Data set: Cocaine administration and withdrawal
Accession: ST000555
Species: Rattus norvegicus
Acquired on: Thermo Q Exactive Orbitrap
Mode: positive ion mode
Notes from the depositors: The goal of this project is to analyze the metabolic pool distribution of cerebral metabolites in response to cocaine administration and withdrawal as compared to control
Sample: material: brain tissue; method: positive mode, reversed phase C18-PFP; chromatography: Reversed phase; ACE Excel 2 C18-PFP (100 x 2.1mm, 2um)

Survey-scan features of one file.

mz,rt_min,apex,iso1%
245.2,4.62,3.2e4,-
661.1,4.62,1.3e5,34
93.1,4.62,8.4e4,-
656.8,4.62,6.0e4,-
646.0,4.62,5.4e4,-
648.4,4.62,4.6e4,-
652.5,4.62,4.1e4,58
194.2,4.62,3.8e4,-
532.6,4.63,1.5e5,-
533.8,4.63,8.9e4,41
529.3,4.63,4.9e4,-
531.1,4.63,4.0e4,-
518.8,4.63,3.8e4,-
527.6,4.63,3.5e4,-
526.5,4.63,3.1e4,-
541.4,4.64,1.3e5,-
672.1,4.64,1.3e5,23
542.3,4.64,9.1e4,-
538.3,4.64,7.0e4,-
546.7,4.64,6.2e4,-
667.9,4.64,6.0e4,-
663.5,4.64,5.0e4,-
659.2,4.64,3.9e4,-
537.0,4.64,3.7e4,-
683.2,4.64,8.7e4,39
543.3,4.64,5.8e4,50
537.9,4.64,5.8e4,-
674.5,4.64,3.8e4,-
536.5,4.64,3.7e4,-
550.4,4.65,1.1e5,-
694.2,4.65,8.7e4,46
555.5,4.65,6.7e4,-
552.2,4.65,6.2e4,40
545.2,4.65,4.8e4,-
685.4,4.65,4.0e4,67
689.8,4.65,3.7e4,-
176.1,4.65,3.3e4,-
173.0,4.66,1.2e5,-
705.1,4.66,1.0e5,-
572.8,4.66,5.1e4,-
557.3,4.66,5.1e4,-
700.7,4.66,3.1e4,-
564.4,4.66,9.4e4,49
322.1,4.66,5.2e4,-
561.2,4.66,5.0e4,58
89.3,4.66,4.1e4,-
562.5,4.66,3.9e4,-
328.3,4.66,3.6e4,-
573.1,4.67,9.9e4,34
566.1,4.67,5.4e4,-
563.1,4.67,5.1e4,-
491.7,4.67,4.7e4,-
490.4,4.67,3.7e4,-
707.6,4.67,3.2e4,-
727.3,4.68,1.1e5,32
95.7,4.68,9.8e4,-
738.4,4.68,9.3e4,42
581.9,4.68,8.1e4,-
575.1,4.68,8.0e4,-
578.5,4.68,7.5e4,53
587.3,4.68,6.9e4,-
435.2,4.68,4.9e4,34
483.4,4.68,4.0e4,-
718.4,4.68,3.8e4,-
590.7,4.69,7.4e4,53
498.5,4.69,6.8e4,-
580.4,4.69,4.6e4,-
571.4,4.69,4.3e4,-
307.1,4.69,3.6e4,-
492.0,4.69,3.5e4,-
491.0,4.69,3.3e4,-
592.7,4.69,1.0e5,43
596.2,4.69,8.7e4,54
749.2,4.69,7.6e4,40
738.0,4.69,4.9e4,-
600.2,4.69,3.6e4,-
495.4,4.69,3.6e4,-
604.1,4.70,1.4e5,-
599.6,4.70,1.1e5,-
505.5,4.70,9.2e4,51
512.8,4.70,9.1e4,-
760.2,4.70,9.0e4,30
601.4,4.70,7.3e4,-
589.4,4.70,5.7e4,-
609.1,4.70,5.0e4,-
502.7,4.70,4.4e4,-
507.3,4.70,4.1e4,-
515.5,4.70,3.8e4,44
504.4,4.70,3.5e4,-
503.5,4.70,3.2e4,-
520.4,4.70,1.4e5,-
605.0,4.70,1.1e5,27
521.0,4.70,1.0e5,51
513.7,4.70,9.7e4,-
617.2,4.70,9.7e4,57
598.1,4.70,9.2e4,-
771.2,4.70,7.3e4,-
509.9,4.70,6.9e4,-
610.4,4.70,6.7e4,-
517.7,4.70,6.7e4,-
